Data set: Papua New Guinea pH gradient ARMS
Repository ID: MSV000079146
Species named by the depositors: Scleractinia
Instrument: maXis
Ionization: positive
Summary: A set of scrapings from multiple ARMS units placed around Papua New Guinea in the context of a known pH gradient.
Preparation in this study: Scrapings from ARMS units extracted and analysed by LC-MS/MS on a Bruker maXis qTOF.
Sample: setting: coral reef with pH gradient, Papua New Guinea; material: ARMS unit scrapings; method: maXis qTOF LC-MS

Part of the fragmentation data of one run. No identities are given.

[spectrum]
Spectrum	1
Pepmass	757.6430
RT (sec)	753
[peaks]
227.0272  100
691.7619  58
755.7606  58
363.0484  57
690.8644  53
473.0718  48
255.1704  47
755.7142  44
216.9984  44
201.0155  43
295.0780  43
337.0282  43
755.8391  41
755.9339  41
160.0317  40
471.0996  40
431.0594  39
601.0275  38
405.0371  35
150.1667  35
295.0427  35
421.3057  35
716.8586  35
266.0473  33
345.3043  33
750.2548  33
297.0474  32
402.0797  32
661.0748  32
677.1443  32
325.2707  32
368.3278  32
426.0872  32
609.0740  32
755.6731  32
691.8226  30

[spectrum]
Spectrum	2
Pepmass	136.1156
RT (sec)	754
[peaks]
121.1287  100
120.1211  44
106.1005  30
134.1404  25
124.1192  11
122.1305  11
119.1132  9
91.0864  8
92.0805  7
94.1010  7
95.1175  7
107.1134  7
108.1044  6
115.0911  6
104.0883  6
91.1092  5
93.0997  5

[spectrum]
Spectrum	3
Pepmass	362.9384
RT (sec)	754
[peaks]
159.0175  100
227.0291  73
91.0093  29
230.1440  19
240.1461  18
149.1687  16
228.0290  13
159.0441  13
201.1036  13
92.0101  10
232.1349  10
344.3405  9
232.2444  8
160.0196  8

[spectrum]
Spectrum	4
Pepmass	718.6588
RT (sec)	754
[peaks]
243.0042  100
244.0256  91
227.0292  84
431.0769  83
201.0230  80
198.0329  62
266.0503  60
715.8037  58
159.0249  57
257.0507  56
325.1891  56
380.0541  54
629.8162  54
313.1062  52
411.4249  49
516.0645  48
716.8127  48
433.3135  46
107.1402  45
363.0564  45
379.0257  45
381.3661  45
717.0457  45
351.3571  44
376.0569  43
379.1730  42
465.0262  41
660.8311  40
480.5667  39
392.0562  38
575.6204  37
603.5941  37
311.0631  36
363.8196  36
108.0011  35
423.0288  33

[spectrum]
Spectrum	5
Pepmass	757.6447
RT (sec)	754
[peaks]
227.0283  100
159.0198  32
266.0529  31
541.0845  30
473.0663  27
691.7617  27
703.1238  21
359.1684  21
606.1030  21
130.0291  19
609.1132  19
524.6508  19
106.9878  18
402.0874  18
608.1703  18
330.2990  18
228.0260  18
692.8114  18
727.8922  18
203.2489  17
201.0218  17
363.0461  17
635.0774  17
334.0612  16
686.8865  16
567.0847  15
695.8378  15
216.9918  15
295.0379  15
345.3127  15
363.3680  15
415.2655  15
359.3796  15
406.4135  14
150.1793  14
589.6886  14

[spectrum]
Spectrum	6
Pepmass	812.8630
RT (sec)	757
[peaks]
150.1790  100
227.0299  46
151.1781  44
541.0872  39
431.0661  33
677.0888  30
363.0563  27
470.0857  26
295.0357  19
175.2051  18
432.0681  17
703.1409  15
470.1174  15
673.8677  15
475.1199  14
609.0795  14
568.0912  14
533.5757  13
746.8384  13
266.0453  13
106.9880  13
318.2775  13
338.0539  13
718.8979  13
159.0294  13
473.0586  13
544.1850  13
787.1046  13
269.0538  12
726.1065  12
742.7697  12
402.0814  12
746.8848  12
243.0239  12
651.0901  12
365.0630  11

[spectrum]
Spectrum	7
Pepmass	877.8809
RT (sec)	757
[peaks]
874.8912  100
473.0755  64
873.8911  62
227.0302  48
431.0714  35
405.0597  31
228.0325  29
594.4888  26
403.0905  23
541.0850  22
299.2969  21
473.1131  20
857.5895  20
875.8868  20
406.0653  19
565.4659  19
642.3228  19
781.8750  19
402.0927  19
198.0389  19
594.2617  19
295.0453  18
503.4460  18
538.1038  18
595.2665  17
771.1421  17
211.1861  17
526.8427  17
534.4593  17
850.8990  17
337.0452  16
145.1559  16
334.0582  16
595.4833  16
651.1002  16
597.4492  16

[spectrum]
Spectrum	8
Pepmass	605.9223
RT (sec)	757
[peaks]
266.0505  100
227.0287  75
201.0185  68
159.0177  34
337.0494  28
469.2374  23
563.2811  21
340.2644  19
327.3456  19
363.0766  18
379.0536  17
488.4631  16
380.0464  16
177.1523  16
435.0398  15
243.0130  15
329.2297  15
405.0592  15
603.6393  14
267.1829  14
302.3108  13
440.0362  13
431.0632  13
572.7788  12
448.0519  12
599.8843  12
130.0362  12
590.8069  11
528.6306  11
603.7176  11
334.0546  10
595.7280  10
370.3227  10
430.3073  8
67.9354  5
604.4221  5

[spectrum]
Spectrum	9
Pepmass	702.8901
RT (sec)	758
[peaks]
227.0281  100
363.0506  29
431.0603  16
159.0169  9
295.0403  6
228.0327  5
499.0747  3

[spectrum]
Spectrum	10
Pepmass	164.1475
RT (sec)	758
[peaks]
135.1493  100
134.1410  49
148.1619  24
120.1200  21
121.1244  15
107.1083  14
149.1714  13
131.1182  8
136.1526  8
147.1332  7
122.1421  7
146.1401  6
135.8462  4

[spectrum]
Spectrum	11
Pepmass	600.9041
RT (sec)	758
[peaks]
227.0286  100
431.0628  80
499.0712  60
363.0468  58
159.0141  38
500.0906  24
295.0427  22
432.0660  20
519.5871  18
531.6346  16
364.0465  15
330.3633  15
437.1244  15
552.4838  14
167.1962  14
175.1753  14
489.5524  13
567.0836  13
599.0919  13
365.0666  13
594.2297  13
444.9205  12
226.9386  12
465.3668  12
565.6146  12
379.3038  10
235.2323  10
287.3302  10
375.2788  10
518.4398  9
559.0441  9
291.1658  8
433.0720  8
364.8369  7
583.6075  7
461.4973  7

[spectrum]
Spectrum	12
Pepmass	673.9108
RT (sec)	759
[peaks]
227.0269  100
201.0193  42
159.0143  29
363.0441  27
266.0526  26
670.8401  26
337.0396  24
671.8513  18
379.0414  15
239.2517  14
216.9896  14
405.3698  14
157.0493  13
277.2406  13
421.0321  12
499.0782  12
380.0407  12
130.0297  12
431.1025  12
671.6496  12
312.0496  11
395.0364  11
265.0320  11
334.0675  11
580.0113  11
405.0332  10
473.0589  9
295.0337  9
624.7593  9
240.0405  9
268.0022  9
603.5533  9
329.3438  9
470.8578  9
564.6730  9
632.7002  9

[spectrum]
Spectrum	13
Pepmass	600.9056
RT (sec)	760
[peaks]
227.0072  100
363.0139  34
159.0030  29
431.0241  28
499.0290  22
295.0073  16
433.0251  16
503.2854  15
216.9666  14
230.0285  14
243.9910  14
339.3947  13
432.0426  12
434.7567  12
461.2665  11
487.5318  11
190.2190  10
228.0223  10
363.3713  10
233.2517  10
259.9865  10
384.3637  10
341.3116  9
298.3181  9
107.9908  9
348.3602  9
366.9848  9
432.0043  9
189.1745  8
229.0062  8
326.9733  8
444.4932  8
567.0557  8
503.0756  8
327.9602  8
434.1303  8

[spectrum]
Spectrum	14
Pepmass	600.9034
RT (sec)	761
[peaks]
226.9662  100
158.9735  50
430.9437  44
362.9475  32
498.9361  20
465.2614  16
276.9596  14
133.1068  12
227.9727  12
296.9631  11
376.4073  11
95.0932  11
431.9385  11
245.2108  10
365.9700  10
468.9305  9
268.9759  9
432.9561  9
401.9565  9
557.2742  8
566.9287  8
200.9664  8
567.9478  8
293.2126  8
363.9589  8
260.8935  7
294.9573  7
534.5131  7
265.9650  7
598.4270  6
438.1960  6
227.0056  6
482.5437  6
598.5634  5
562.5110  5
499.9186  5

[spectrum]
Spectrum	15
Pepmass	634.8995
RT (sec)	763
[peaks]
227.0073  100
159.0018  20
295.0115  11
363.0162  8
431.0201  8
90.9974  3

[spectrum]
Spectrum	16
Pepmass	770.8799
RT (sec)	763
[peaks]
431.0194  100
363.0166  54
227.0065  48
499.0282  41
567.0320  30
568.0356  11
295.0100  9
364.0221  9
635.0405  9
432.0340  8
159.0015  8
500.0293  8
702.7735  6
703.0212  6
433.0239  6
704.0479  5
528.7059  4
703.7360  4
636.0323  4
378.1173  4
722.5895  4
160.0014  4
704.7871  4
145.9987  4
289.2257  4
463.9967  4
468.1046  4
659.2068  4
434.0462  3
638.7012  3
704.8981  3
625.7550  3
296.0219  3
501.0360  3

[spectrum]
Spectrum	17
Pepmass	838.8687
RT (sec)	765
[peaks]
431.0627  100
363.0481  69
227.0282  62
499.0765  41
295.0398  30
159.0176  17
432.0611  14
567.0781  12
433.0577  8
364.0541  8
500.0793  7
635.0930  7
501.1020  6
567.2109  6
448.0539  5
225.2265  5
274.2689  4
319.1678  4
364.0882  4
365.0497  4
535.5930  4
678.0821  4
703.1146  4
177.2203  4
747.8467  4
768.7597  4
769.8150  4
161.1795  4
217.1743  3
568.1044  3
228.0330  3
296.0352  3
434.0625  3
535.6257  3
695.5837  3
229.0454  3

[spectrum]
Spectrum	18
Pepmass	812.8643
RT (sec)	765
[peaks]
150.1780  100
227.0292  72
363.0464  32
149.1804  22
402.0719  22
609.0859  20
473.0643  18
541.0789  18
266.0515  18
742.8215  16
746.0950  16
470.1193  16
543.1147  16
810.9510  16
295.0370  16
431.0556  16
606.1049  15
787.9719  15
810.8036  15
135.1488  15
200.1613  15
499.0804  15
471.0869  15
674.8181  14
677.1080  14
741.8330  14
403.0781  14
678.7764  14
584.0805  14
675.1205  14
176.9978  13
567.0966  13
500.0726  13
703.1005  13
297.9538  12
745.9319  12

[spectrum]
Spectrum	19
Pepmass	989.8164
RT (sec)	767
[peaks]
227.0131  100
363.0343  40
431.0383  35
266.0461  32
295.0231  30
499.0568  28
159.0076  27
448.0430  26
920.8546  26
422.3257  26
583.0450  23
719.0314  23
130.0286  22
229.0272  22
228.0264  22
160.0056  21
649.1795  20
837.1680  19
635.0628  19
201.0133  19
106.9859  18
512.0956  18
854.0342  17
987.9860  17
580.0427  17
664.7963  17
337.2004  17
853.9470  17
133.0258  16
854.9123  16
580.5317  16
856.9160  16
581.0306  15
808.1330  15
337.0140  15
616.6725  15

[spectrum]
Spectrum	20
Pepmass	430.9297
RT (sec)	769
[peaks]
158.9716  100
226.9631  45
90.9817  15
159.9776  11
227.9658  6
205.0097  5
160.9765  5
392.2024  5
255.9465  5
159.0105  5
163.9063  5
230.0464  5
364.2798  5
189.1403  5
160.9311  4
373.3920  4
162.9141  4
233.0523  4
283.2642  4
176.9781  4
203.0056  4
228.1341  4
120.9157  4
250.0521  4
227.2511  4
375.2249  4
244.2108  3
161.0220  3
309.3009  3
387.2283  3
116.9138  3
311.3168  3

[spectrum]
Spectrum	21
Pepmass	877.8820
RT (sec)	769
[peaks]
226.9640  100
362.9449  75
469.9512  44
401.9568  44
265.9847  33
472.9341  32
158.9697  30
430.9419  28
540.9270  27
874.6390  22
566.9193  21
242.9507  21
249.1654  19
671.3584  19
412.7962  18
498.9185  18
582.9205  17
210.1250  17
741.9234  16
812.7139  16
464.8595  16
873.6469  16
498.9300  15
608.9559  15
336.9394  15
371.1724  15
446.9143  15
448.9240  15
605.9441  15
499.9519  14
200.9618  14
615.5203  14
243.9496  13
568.4279  13
403.9881  13
692.8983  13

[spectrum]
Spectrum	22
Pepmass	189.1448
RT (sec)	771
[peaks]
134.0945  100
149.1198  38
148.1160  20
189.1419  20
149.0315  15
120.0803  14
123.9648  14
160.0971  14
147.1007  12
172.1043  12
186.0981  10
135.1012  9
174.1149  9
146.0941  8

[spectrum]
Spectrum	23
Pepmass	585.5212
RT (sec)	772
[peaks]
585.5277  100
226.9598  45
158.9688  42
265.9682  33
404.9456  18
200.9573  18
243.9466  18
227.9660  14
336.9417  12
515.3209  12
174.9460  12
216.9275  11
246.1993  11
158.9910  10
428.1806  10
362.9660  10
366.3524  9
583.5479  9
231.0747  9
472.9085  9
545.5662  9
449.4374  9
326.9127  9
401.9417  9
311.2393  9
544.5568  8
189.1326  8
395.8995  8
459.3434  8
242.9251  8
249.0493  8
244.9362  7
269.9487  7
335.0121  7
175.9613  7
294.9453  6

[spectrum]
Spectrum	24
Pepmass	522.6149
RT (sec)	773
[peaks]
226.9661  100
270.3288  94
236.1712  77
415.8181  63
177.1039  61
157.1143  58
519.3250  58
150.1288  57
200.9630  56
520.2798  53
319.2707  52
389.1924  51
494.4089  51
337.1899  50
412.3513  46
444.4065  44
268.3343  42
270.2482  42
271.3388  42
341.1742  42
276.0605  39
230.9336  37
391.0125  36
493.2457  35
520.6457  34
520.0283  31
520.1054  31

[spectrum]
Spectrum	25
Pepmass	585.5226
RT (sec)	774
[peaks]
226.9673  100
158.9771  74
243.9581  63
200.9671  57
242.9509  51
175.9684  46
264.9608  39
265.9822  39
336.9474  36
401.9661  36
216.9315  32
464.9198  30
174.9518  29
201.1619  28
405.2168  28
472.9359  25
151.1425  24
118.9867  24
275.1783  24
228.9628  23
227.9641  23
518.5406  23
519.3159  23
335.2957  22
583.4266  21
107.9800  21
244.9345  20
129.9969  20
541.2451  19
517.3629  19
519.2751  19
384.1829  19
404.9364  19
221.9818  18
417.3821  18
582.5040  18

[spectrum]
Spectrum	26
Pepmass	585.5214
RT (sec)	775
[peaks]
226.9735  100
243.9642  29
158.9794  28
175.9705  25
583.5959  20
582.4308  19
281.2520  18
200.9723  17
460.4219  17
275.1538  16
213.1845  16
227.9682  16
265.1440  16
137.1416  15
583.9496  14
221.9887  14
90.9886  14
265.9939  14
174.9523  13
246.0647  13
326.9402  13
583.4784  13
244.9421  13
316.1657  13
362.9962  13
148.9700  13
362.9607  13
312.9499  12
519.3184  12
313.0908  12
517.5012  12
242.9511  11
336.9538  11
384.3860  11
582.5845  11
583.5553  11

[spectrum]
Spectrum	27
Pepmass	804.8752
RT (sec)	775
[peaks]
226.9741  100
430.9561  46
362.9649  35
498.9533  32
227.9802  31
770.9217  30
703.9549  28
702.9356  24
801.7007  23
396.9108  21
736.5707  21
158.9833  20
532.9409  19
294.9627  18
240.1377  18
228.9773  17
635.0100  17
670.6865  16
365.2597  16
668.5997  16
566.9564  16
354.9641  15
669.6758  15
692.9173  15
397.2678  15
773.9532  15
802.6852  15
462.9151  15
567.9724  15
488.9342  15
668.7130  15
295.9878  14
332.9705  14
352.9383  14
462.3201  14
431.9467  14

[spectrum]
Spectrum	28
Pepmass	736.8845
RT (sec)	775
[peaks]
226.9742  100
362.9640  73
430.9583  43
566.9518  36
294.9682  26
498.9513  25
634.9358  24
635.9683  21
702.9469  20
158.9821  18
671.6697  17
568.9974  17
532.9133  16
259.9455  14
582.4116  14
664.6788  13
431.0248  12
567.9590  12
560.9410  12
242.9557  11
499.9673  11
670.6696  11
90.9829  11
572.9162  11
431.9716  11
732.8969  11
469.9603  10
556.9226  10
667.6351  10
150.1456  10
466.1324  10
703.9371  10
227.9728  10
667.5895  10
437.2244  9
412.9544  9

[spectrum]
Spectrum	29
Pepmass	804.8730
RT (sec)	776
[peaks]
226.9800  100
430.9734  57
362.9758  43
158.9826  40
566.9590  32
498.9677  26
702.9547  24
634.9756  23
702.9895  22
469.9749  18
294.9778  17
770.9598  16
760.2347  15
531.2036  14
499.9605  12
245.1048  12
150.1406  11
801.4259  11
621.1729  11
735.6000  10
311.9675  10
644.4688  10
667.5967  10
734.5316  10
431.9765  10
735.9671  10
227.9887  10
242.9446  10
246.1130  10
635.9729  10
639.1995  10
277.1303  9
402.0024  9
762.9152  9
670.6962  9
771.9631  9

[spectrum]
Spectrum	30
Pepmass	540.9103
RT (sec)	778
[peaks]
200.9836  100
130.0102  30
147.1399  21
105.0853  20
266.2408  15
120.1229  14
135.1343  14
242.9536  13
157.1232  12
226.9930  12
200.0952  12
145.1273  11
310.0326  11
134.0168  11
243.0607  11
336.9862  11
139.1315  11
243.9863  10
249.0959  10
150.1574  10
201.2004  10
158.9864  10
338.1137  10
115.0791  9
266.0078  9
538.7470  9
202.0907  9
136.0335  9
393.3311  9
269.1555  8
159.1463  8
538.6867  8
169.1334  8
198.0004  8
271.0199  8
539.3848  7

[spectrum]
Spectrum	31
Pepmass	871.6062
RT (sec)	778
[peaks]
226.9888  100
158.9884  47
362.9857  41
227.9921  29
634.9838  25
430.9882  20
294.9867  18
364.9933  17
838.9648  17
498.9935  14
480.2498  14
566.9849  14
869.6940  13
499.0641  12
499.9952  11
869.7334  11
599.5763  11
150.1501  11
270.2112  11
133.0072  11
316.1606  11
432.9824  11
420.9602  10
533.3600  10
692.9603  10
702.9846  10
90.9923  10
869.8706  10
568.9803  10
869.8043  10
765.0569  9
391.9784  9
495.3539  9
431.1053  9
476.5363  9
593.3660  9

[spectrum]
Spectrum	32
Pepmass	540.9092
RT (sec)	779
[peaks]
200.9868  100
538.6941  31
158.9879  31
130.0122  25
109.1200  25
226.9924  24
198.0056  23
335.0157  23
93.0924  23
407.0986  22
157.1316  21
198.1130  20
359.2010  20
237.1986  20
298.3259  19
184.1532  18
137.0848  17
267.0092  17
147.1448  17
240.2400  17
323.1979  17
373.3633  17
271.0311  17
187.1798  16
243.9780  16
214.1965  15
362.9945  15
229.0031  14
520.6803  14
539.4078  14
135.0233  13
170.1343  13
267.1132  13
538.9364  13
537.6942  11
268.9837  11

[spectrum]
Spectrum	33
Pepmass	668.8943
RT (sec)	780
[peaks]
226.9919  100
430.9965  68
158.9922  49
362.9938  41
498.9999  30
294.9949  26
566.9921  20
634.9984  16
603.6746  14
666.6823  12
227.9988  10
665.6940  10
666.6129  9
106.9710  8
626.5190  8
432.0067  8
568.0022  8
90.9949  7
265.9992  7
399.9590  7
464.2688  7
228.9857  6
433.9951  6
571.1732  6
185.9488  6
604.0414  6
336.9937  6
394.0894  6
651.7578  6
665.6157  6
603.6176  5
225.1885  5
647.7700  5
365.0045  5

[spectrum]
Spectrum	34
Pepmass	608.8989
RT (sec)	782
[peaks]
336.9933  100
200.9892  63
266.0133  36
226.9915  36
472.9958  22
158.9901  21
606.7073  20
404.9869  16
498.9970  14
446.9736  14
447.9857  14
130.0134  14
242.9740  13
365.0017  13
243.1718  13
378.9862  12
585.0002  12
394.9564  11
402.0056  11
267.0205  11
517.0292  11
459.2234  10
362.9869  10
310.9621  10
321.1206  10
430.9973  10
294.9960  9
346.2694  9
279.1835  9
359.9957  9
605.5067  9
473.1252  8
198.0077  8
337.9852  8
476.4213  8
568.9889  8

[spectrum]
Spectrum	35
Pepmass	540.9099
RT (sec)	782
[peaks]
200.9880  100
336.9911  93
226.9967  39
266.0098  37
130.0089  26
145.1257  26
430.9983  24
538.7092  23
404.9821  20
379.9827  19
135.0276  19
90.9982  19
294.9955  18
308.3178  18
179.2233  17
317.2907  17
311.9801  15
211.1847  15
337.9861  15
507.3894  15
364.0099  14
267.0172  14
264.2275  14
341.2947  14
538.5469  13
362.9995  13
381.2758  13
119.1132  12
533.6941  12
173.1707  12
447.9856  12
537.7160  12
446.9709  12
337.2509  11
537.9882  11
242.9670  10

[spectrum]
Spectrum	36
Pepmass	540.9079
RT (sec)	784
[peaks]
200.9896  100
226.9953  54
158.9938  23
537.7288  20
273.2203  15
130.0138  15
228.0033  14
133.0543  13
161.1529  13
251.2085  13
171.1524  13
508.3777  12
174.9647  12
242.9801  12
159.1479  11
203.1641  11
200.0188  11
209.1741  11
199.1808  10
326.9617  10
267.0115  10
538.6887  10
107.1053  10
201.9969  10
243.9942  10
524.5982  10
266.0010  10
266.0302  9
310.9771  9
133.1369  9
194.2009  9
217.9639  9
330.9472  9
271.0335  8
271.3187  8
251.1706  7

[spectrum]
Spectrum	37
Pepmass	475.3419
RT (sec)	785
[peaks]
201.0011  100
159.0053  67
227.0099  66
270.2118  52
91.0014  47
244.9940  43
159.0240  39
245.0470  39
133.0158  38
140.9992  35
259.1280  34
309.2542  33
325.7343  33
373.9249  32
217.1314  31
202.0117  28
316.9214  27
201.0764  26
377.3777  26
473.4556  25
433.4532  22
228.0139  21
375.3080  18
440.0046  18
287.2171  17
242.9948  14
459.3735  13
387.1534  12

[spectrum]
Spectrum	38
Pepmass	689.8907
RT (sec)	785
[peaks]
227.0126  100
363.0185  58
337.0161  39
431.0247  35
352.9941  30
420.9991  28
473.0325  24
609.0436  22
201.0042  19
159.0055  19
405.0298  16
228.0152  15
567.0375  15
567.0558  15
295.0214  14
423.3023  14
499.0339  14
687.8146  13
543.0502  13
120.0672  13
687.6512  12
678.0554  12
470.0737  12
556.9983  11
635.0630  11
674.0861  11
686.8109  11
568.0329  11
555.1396  11
541.0262  11
216.9789  10
229.0159  10
266.0367  10
434.8384  10
687.5693  10
414.3691  9

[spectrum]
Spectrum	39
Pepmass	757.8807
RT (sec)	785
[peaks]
227.0107  100
431.0307  44
363.0257  31
541.0225  25
677.0417  23
489.0262  22
159.0058  20
473.0487  20
227.0501  20
703.0421  18
473.0184  17
625.0120  15
465.4600  15
420.9997  14
337.0175  12
553.6071  12
567.0375  12
620.7329  12
755.6660  12
251.2584  11
352.9989  11
691.8138  11
295.0247  11
522.7417  11
619.6815  11
391.3869  10
500.0430  10
705.0381  10
690.8165  10
336.9897  10
367.4179  10
674.0765  10
678.0667  10
679.0811  10
201.0072  10
540.1180  10

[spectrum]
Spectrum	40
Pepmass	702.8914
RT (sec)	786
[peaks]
227.0355  100
363.0615  29
431.0764  17
159.0210  10
295.0475  9
499.0884  5
567.0979  4
228.0399  3
